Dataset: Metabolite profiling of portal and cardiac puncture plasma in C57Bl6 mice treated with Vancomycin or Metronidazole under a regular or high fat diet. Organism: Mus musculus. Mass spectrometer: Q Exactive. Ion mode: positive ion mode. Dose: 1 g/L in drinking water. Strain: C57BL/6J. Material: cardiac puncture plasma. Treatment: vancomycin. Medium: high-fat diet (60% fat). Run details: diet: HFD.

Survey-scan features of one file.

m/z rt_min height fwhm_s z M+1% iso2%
123.078 0.33 2.4e5 1 1 6 -
149.022 0.34 1.2e6 1 - - -
204.048 0.35 2.3e6 69 1 7 4
188.211 0.35 3.1e5 2 - - -
126.021 0.35 2.2e5 1 - - -
268.272 0.35 2.1e5 1 - - -
199.216 0.36 2.6e6 2 1 12 11
79.021 0.36 2.6e6 1 - - -
240.242 0.36 2.5e6 2 1 14 -
144.137 0.36 2.5e6 3 1 10 -
171.185 0.36 2.4e6 2 1 9 -
141.138 0.36 1.3e6 2 1 9 -
117.138 0.36 9.5e5 5 - - -
111.091 0.36 7.5e5 2 - - -
186.195 0.36 7.3e5 3 1 11 -
101.119 0.36 6.9e5 2 - - -
118.122 0.36 6.6e5 2 - - -
130.158 0.36 6.6e5 2 - - -
212.211 0.36 6.0e5 2 1 15 -
284.204 0.36 5.7e5 6 - - -
168.157 0.36 4.9e5 2 - - -
187.216 0.36 4.5e5 2 1 10 -
216.242 0.36 4.4e5 2 1 14 -
88.075 0.36 4.3e5 3 - - -
244.273 0.36 4.2e5 2 - - -
118.064 0.36 4.1e5 5 - - -
187.179 0.36 4.0e5 2 1 13 -
102.124 0.36 3.7e5 1 - - -
102.131 0.36 3.6e5 2 - - -
87.091 0.36 3.0e5 2 - - -
184.180 0.36 2.8e5 3 1 14 -
146.153 0.36 2.7e5 2 - - -
157.169 0.36 2.7e5 2 - - -
161.164 0.36 2.5e5 2 - - -
104.106 0.36 2.3e5 1 - - -
328.230 0.36 2.2e5 4 - - -
758.561 0.36 2.2e5 3 - - -
145.953 0.36 2.2e5 42 - - -
143.153 0.36 2.1e5 3 - - -
270.288 0.36 1.9e5 2 - - -
113.107 0.36 1.9e5 2 - - -
185.164 0.36 1.8e5 1 - - -
202.229 0.36 1.8e5 1 - - -
74.098 0.36 4.1e5 2 - - -
212.073 0.36 4.0e5 2 - - -
74.094 0.36 3.6e5 2 - - -
86.096 0.37 6.9e5 1 - - -
196.153 0.37 6.3e5 22 - - -
135.101 0.37 4.1e5 24 - - -
143.958 0.37 3.6e5 51 - - -
74.093 0.37 3.1e5 1 - - -
114.091 0.37 2.6e5 8 - - -
161.969 0.37 1.8e5 50 - - -
146.979 0.37 4.3e5 35 - - -
116.106 0.37 3.9e5 5 - - -
103.130 0.38 1.8e6 1 - - -
79.021 0.38 1.4e6 13 - - -
240.179 0.38 1.1e6 10 1 11 -
103.130 0.39 1.3e6 4 - - -
163.132 0.39 9.9e5 44 - - -
296.043 0.44 5.0e5 13 - - -
131.533 0.46 5.1e5 5 - - -
142.990 0.46 1.7e5 64 - - -
111.020 0.48 6.2e5 5 - - -
171.148 0.49 6.9e5 12 - - -
114.091 0.50 2.2e5 4 - - -
112.017 0.51 3.0e5 16 - - -
128.143 0.55 6.3e5 2 - - -
131.533 0.56 7.1e5 7 - - -
171.148 0.61 5.6e5 5 - - -
79.021 0.61 1.3e6 5 - - -
100.075 0.62 2.4e5 14 - - -
114.091 0.64 2.4e5 7 - - -
131.533 0.64 6.7e5 5 - - -
145.169 0.65 5.5e5 14 - - -
144.981 0.65 4.7e5 8 - - -
74.096 0.69 2.5e6 2 - - -
130.060 0.69 4.1e5 16 - - -
79.021 0.70 1.3e6 1 - - -
131.533 0.71 6.4e5 4 - - -
114.091 0.72 2.4e5 8 1 9 -
74.096 0.74 1.9e6 1 - - -
79.021 0.74 1.4e6 2 - - -
112.017 0.74 3.0e5 5 - - -
74.096 0.75 1.8e6 2 - - -
131.533 0.75 6.6e5 3 - - -
74.096 0.76 1.7e6 1 - - -
226.011 0.76 7.2e5 61 - - -
228.006 0.76 2.8e5 61 - - -
245.074 0.76 1.9e5 62 1 14 6
112.017 0.78 2.9e5 2 - - -
130.060 0.78 4.5e5 4 - - -
144.981 0.79 4.3e5 8 - - -
131.533 0.82 6.5e5 3 - - -
184.984 0.84 2.6e6 64 1 5 -
130.060 0.84 4.9e5 3 - - -
131.533 0.84 7.2e5 2 - - -
139.987 0.85 3.9e5 64 - - -
74.096 0.85 1.2e6 5 - - -
100.075 0.86 2.3e5 5 - - -
130.060 0.88 5.3e5 1 - - -
223.987 0.88 5.0e5 57 - - -
100.075 0.89 2.4e5 8 - - -
131.533 0.90 7.1e5 2 - - -
130.060 0.90 5.0e5 1 - - -
140.995 0.91 4.6e5 62 - - -
111.020 0.92 1.0e6 31 - - -
131.533 0.92 8.5e5 1 - - -
112.017 0.92 3.9e5 12 - - -
173.077 0.92 3.8e5 22 - - -
144.981 0.94 3.0e5 4 - - -
131.533 0.94 6.9e5 1 - - -
186.980 0.95 9.9e5 64 - - -
130.060 0.97 5.4e5 3 - - -
114.091 0.97 2.5e5 16 - - -
131.533 0.97 7.5e5 2 - - -
171.148 0.98 6.0e5 22 - - -
177.038 0.99 5.6e5 6 1 7 -
79.021 1.00 1.2e6 14 - - -
130.060 1.00 5.2e5 13 - - -
194.065 1.00 4.2e5 6 - - -
266.031 1.00 2.5e5 6 - - -
131.533 1.02 7.9e5 11 - - -
154.049 1.02 4.6e5 6 1 8 -
112.017 1.02 3.5e5 7 - - -
136.039 1.03 1.7e5 6 1 9 -
211.111 1.05 2.5e5 6 1 16 -
250.986 1.05 1.3e6 15 1 3 -
250.036 1.07 5.7e5 7 1 9 4
114.091 1.07 2.3e5 11 - - -
369.349 1.10 1.8e6 6 1 28 4
151.096 1.11 1.9e6 52 - - -
112.017 1.13 3.2e5 2 - - -
171.148 1.14 6.4e5 13 - - -
168.122 1.14 4.1e5 51 1 9 -
163.132 1.16 8.3e5 2 - - -
112.017 1.16 3.3e5 5 - - -
163.132 1.18 8.3e5 14 - - -
241.002 1.18 7.4e5 7 - - -
212.148 1.18 2.0e5 60 - - -
296.043 1.20 2.3e5 13 - - -
189.061 1.20 2.0e5 4 - - -
201.975 1.22 4.8e5 7 - - -
196.125 1.22 2.3e5 62 - - -
131.533 1.22 7.2e5 4 - - -
171.148 1.22 5.6e5 4 - - -
144.981 1.22 3.6e5 9 - - -
146.979 1.22 2.1e5 8 - - -
203.970 1.22 1.9e5 7 - - -
256.174 1.23 4.0e5 72 - - -
130.060 1.24 5.6e5 5 - - -
195.122 1.25 2.7e6 72 - - -
79.021 1.26 1.0e6 17 - - -
131.533 1.27 7.3e5 5 - - -
130.060 1.29 5.8e5 5 - - -
171.148 1.29 5.6e5 2 - - -
173.077 1.29 3.0e5 6 1 8 -
85.039 1.29 2.6e5 54 - - -
116.984 1.31 2.8e5 1 - - -
171.148 1.31 5.1e5 5 - - -
300.199 1.31 3.9e5 77 - - -
114.986 1.33 4.9e5 2 - - -
217.103 1.34 2.9e5 7 1 12 -
239.147 1.35 9.5e5 74 - - -
114.986 1.35 7.5e5 2 - - -
114.091 1.36 2.0e5 3 - - -
140.995 1.38 2.8e5 15 - - -
114.986 1.39 8.6e5 2 - - -
283.173 1.39 1.8e5 76 - - -
140.106 1.39 2.6e5 63 1 11 -
114.091 1.40 2.0e5 19 - - -
605.740 1.40 1.8e5 7 - - -
411.835 1.40 1.8e5 6 - - -
116.984 1.40 9.3e5 7 - - -
310.887 1.40 9.1e5 7 - - -
312.885 1.40 8.6e5 6 - - -
508.788 1.40 4.7e5 6 - - -
86.096 1.40 3.3e5 2 - - -
409.837 1.40 2.8e5 7 - - -
504.792 1.40 2.5e5 7 - - -
314.883 1.41 2.8e5 6 - - -
510.786 1.41 2.4e5 7 - - -
213.936 1.41 1.9e5 6 - - -
506.790 1.42 4.9e5 7 - - -
171.148 1.42 4.7e5 3 - - -
308.889 1.42 3.1e5 6 - - -
407.840 1.42 2.1e5 7 - - -
111.020 1.42 8.7e5 10 - - -
131.533 1.42 9.1e5 6 - - -
114.986 1.47 4.2e5 2 - - -
696.587 1.50 3.1e5 5 1 61 -
706.607 1.50 1.8e5 5 1 55 21
295.224 1.50 1.1e6 6 1 20 2
688.596 1.50 2.9e5 6 - - -
768.570 1.50 2.0e5 5 1 59 -
293.209 1.51 3.3e5 6 - - -
687.565 1.51 2.1e5 6 - - -
736.581 1.52 2.0e5 5 - - -
367.333 1.52 8.1e5 8 - - -
319.224 1.52 5.1e5 5 1 26 -
277.214 1.52 3.7e5 8 1 22 -
311.219 1.52 2.8e5 6 - - -
758.214 1.52 2.5e5 4 1 69 51
76.733 1.52 2.4e5 7 - - -
279.193 1.52 2.4e5 5 - - -
147.116 1.52 2.3e5 7 - - -
175.147 1.53 2.6e5 7 1 13 -
715.615 1.53 1.8e6 7 1 28 -
666.613 1.53 8.6e5 7 - - -
532.436 1.53 6.6e5 5 1 31 -
684.197 1.53 4.5e5 5 1 67 49
776.224 1.53 4.3e5 3 1 74 55
660.551 1.53 4.0e5 5 1 49 -
515.410 1.53 2.8e5 4 - - -
544.454 1.53 1.9e5 3 1 33 -
149.132 1.53 1.7e5 8 - - -
144.981 1.54 5.9e5 1 - - -
658.536 1.54 5.8e5 5 1 45 -
638.567 1.54 3.8e5 5 1 49 21
146.979 1.54 3.1e5 1 - - -
698.602 1.54 2.7e5 5 1 52 19
368.337 1.54 2.5e5 8 - - -
682.534 1.54 1.9e5 5 1 55 -
632.520 1.54 1.7e5 5 - - -
610.179 1.54 1.1e6 4 1 54 37
636.551 1.54 7.4e5 5 - - -
702.207 1.54 6.6e5 3 1 69 44
634.535 1.54 6.0e5 5 1 45 -
516.424 1.54 2.3e5 5 1 40 -
243.209 1.54 2.2e5 7 1 23 -
219.173 1.55 4.0e5 6 - - -
638.332 1.55 2.8e5 5 1 35 -
708.505 1.55 2.1e5 6 1 49 -
680.474 1.55 1.8e6 5 1 50 11
536.162 1.55 1.4e6 4 1 53 34
667.617 1.55 4.0e5 7 1 28 -
610.535 1.55 3.4e5 5 1 41 -
183.137 1.55 2.3e5 7 - - -
621.305 1.55 1.9e5 5 1 39 -
637.554 1.55 3.4e5 5 - - -
612.551 1.55 3.0e5 5 1 39 15
339.287 1.55 2.7e5 6 - - -
684.548 1.55 1.9e5 5 1 54 34
313.271 1.55 1.9e5 8 1 19 -
628.189 1.56 8.6e5 3 1 51 36
337.271 1.56 1.8e5 6 1 29 -
683.360 1.56 2.4e5 5 1 28 -
371.098 1.57 9.3e5 5 1 32 19
447.344 1.57 3.3e5 5 - - -
488.391 1.57 2.0e5 6 1 32 -
554.172 1.58 6.8e5 4 1 50 36
682.357 1.58 6.3e5 5 - - -
419.313 1.58 6.1e5 4 1 27 -
423.344 1.59 2.4e5 5 - - -
371.313 1.59 2.2e5 6 1 22 -
531.271 1.59 1.1e6 4 1 37 7
548.298 1.59 9.0e5 4 1 40 9
223.062 1.59 5.3e5 5 - - -
72.701 1.59 4.9e5 5 - - -
393.203 1.59 3.8e5 4 1 23 -
463.128 1.59 3.8e5 3 1 35 23
445.117 1.59 2.8e5 3 1 32 23
72.700 1.59 2.7e5 5 - - -
392.285 1.59 2.3e5 5 - - -
409.181 1.59 2.1e5 4 - - -
363.250 1.60 3.4e5 4 1 26 -
745.509 1.60 2.4e5 4 - - -
377.226 1.60 4.8e5 4 1 24 -
475.375 1.60 3.2e5 4 1 29 -
420.329 1.60 7.3e5 4 1 25 -
297.080 1.60 2.7e5 4 - - -
447.381 1.61 2.3e5 5 1 28 -
461.396 1.61 2.3e5 4 1 28 -
474.376 1.61 1.9e5 4 - - -
558.396 1.62 5.2e5 4 1 34 -
403.230 1.62 4.4e5 4 - - -
353.118 1.62 2.9e5 4 - - -
405.370 1.62 2.6e5 4 - - -
432.329 1.62 1.7e6 3 1 25 5
172.114 1.62 1.5e6 5 1 10 6
415.303 1.62 1.5e6 3 1 20 -
431.349 1.62 4.7e5 4 1 34 -
544.382 1.62 4.5e5 4 1 33 -
446.345 1.62 3.2e5 4 - - -
146.979 1.62 2.1e5 1 - - -
788.280 1.62 1.8e5 4 1 50 -
732.483 1.62 1.7e5 4 1 52 -
718.467 1.63 1.4e6 3 1 41 11
149.023 1.63 8.1e5 3 1 8 -
556.271 1.63 6.8e5 3 1 33 -
279.230 1.63 4.4e5 9 1 22 -
704.452 1.63 4.1e5 3 1 55 -
397.292 1.63 3.5e5 3 1 22 -
460.360 1.63 3.2e5 4 - - -
251.045 1.63 2.7e5 3 - - -
532.380 1.63 2.5e5 4 1 38 -
401.287 1.63 2.5e5 3 - - -
313.141 1.63 1.8e5 3 - - -
618.416 1.63 1.7e5 5 1 46 -
182.080 1.63 1.4e6 3 1 10 -
430.313 1.63 6.7e5 3 1 29 -
150.054 1.63 5.6e5 3 - - -
204.086 1.63 5.3e5 6 - - -
227.199 1.63 4.9e5 5 1 17 -
512.283 1.63 4.4e5 2 1 31 -
281.245 1.63 3.6e5 6 1 22 -
220.135 1.63 2.7e5 3 - - -
477.391 1.63 2.7e5 6 1 37 -
489.208 1.63 2.3e5 3 1 38 -
222.096 1.63 1.8e5 6 - - -
502.334 1.64 1.2e6 3 1 28 -
279.157 1.64 9.6e5 3 1 18 -
404.298 1.64 7.5e5 3 1 27 -
516.350 1.64 6.6e5 3 1 32 -
337.141 1.64 5.9e5 3 - - -
413.287 1.64 3.6e5 4 1 25 -
518.366 1.64 3.3e5 5 1 29 -
418.314 1.64 3.2e5 3 - - -
790.524 1.64 3.1e5 3 1 55 -
387.271 1.64 2.9e5 3 - - -
205.085 1.64 2.8e5 3 - - -
345.254 1.64 2.6e5 3 - - -
590.386 1.64 2.4e5 4 1 42 -
172.169 1.64 2.2e5 3 - - -
171.137 1.64 1.8e5 5 - - -
163.074 1.64 1.7e6 3 1 11 -
506.236 1.64 1.4e6 3 1 29 5
690.436 1.64 1.1e6 3 1 43 11
299.256 1.64 6.5e5 4 1 20 -
199.168 1.64 5.3e5 4 1 13 -
414.225 1.64 4.7e5 3 1 27 -
390.282 1.64 3.3e5 3 - - -
668.250 1.64 3.2e5 3 1 41 -
360.178 1.64 3.1e5 3 - - -
490.371 1.64 2.4e5 4 - - -
353.136 1.64 2.1e5 2 - - -
294.204 1.64 1.9e5 3 - - -
156.137 1.64 1.7e5 3 - - -
776.508 1.64 1.4e6 3 1 45 13
341.350 1.64 1.1e6 4 1 22 -
321.164 1.64 7.8e5 2 1 14 -
343.151 1.64 7.4e5 2 1 20 -
445.365 1.64 6.7e5 6 1 34 -
116.052 1.64 5.3e5 4 - - -
373.256 1.64 2.8e5 4 - - -
416.297 1.64 2.5e5 2 1 34 -
576.371 1.64 2.4e5 4 1 35 -
504.278 1.64 2.0e5 2 - - -
459.380 1.64 1.7e5 5 - - -
531.405 1.65 1.8e6 4 1 32 4
164.033 1.65 3.8e5 2 - - -
297.240 1.65 3.7e5 4 1 21 -
762.493 1.65 3.3e5 3 1 43 -
269.098 1.65 3.2e5 3 - - -
376.266 1.65 2.6e5 3 - - -
604.402 1.65 2.6e5 4 1 38 -
402.281 1.65 2.6e5 3 - - -
269.246 1.65 2.2e5 3 - - -
474.303 1.65 1.8e5 2 - - -
446.236 1.65 1.7e5 2 - - -
662.406 1.65 7.5e5 3 1 35 9
446.308 1.65 7.0e5 5 1 26 -
223.168 1.65 6.9e5 5 - - -
676.420 1.65 6.6e5 3 1 38 -
264.052 1.65 5.3e5 3 - - -
442.168 1.65 4.4e5 3 1 25 -
748.477 1.65 3.9e5 4 1 40 -
504.351 1.65 3.4e5 5 1 43 -
443.309 1.65 2.7e5 3 - - -
225.184 1.65 2.5e5 6 - - -
359.240 1.65 2.4e5 4 - - -
330.261 1.65 2.3e5 8 - - -
419.240 1.65 2.0e5 3 - - -
521.417 1.65 1.8e5 5 - - -
184.096 1.66 4.7e5 3 - - -
303.229 1.66 4.6e5 4 1 23 -
648.390 1.66 3.7e5 4 1 36 -
476.355 1.66 2.1e5 4 - - -
385.344 1.67 5.1e5 4 1 31 -
578.255 1.67 3.4e5 5 1 35 -
251.199 1.67 2.2e5 6 - - -
461.360 1.67 2.2e5 6 - - -
473.308 1.67 9.0e5 4 1 26 -
165.090 1.67 3.5e5 3 - - -
455.297 1.67 2.8e5 3 - - -
463.375 1.67 2.1e5 5 - - -
734.270 1.67 1.9e5 4 - - -
436.339 1.67 1.8e5 4 - - -
460.296 1.67 1.7e5 1 - - -
666.613 1.68 9.3e5 4 1 54 14
559.380 1.68 2.7e5 4 - - -
386.206 1.68 2.5e5 7 - - -
614.239 1.68 2.5e5 5 1 42 -
590.422 1.68 2.2e5 5 - - -
189.163 1.68 1.7e5 4 - - -
490.334 1.68 1.6e6 4 1 28 -
223.987 1.68 8.7e5 5 - - -
383.328 1.68 5.7e5 15 1 31 -
135.116 1.68 4.7e5 4 - - -
121.100 1.68 3.2e5 4 - - -
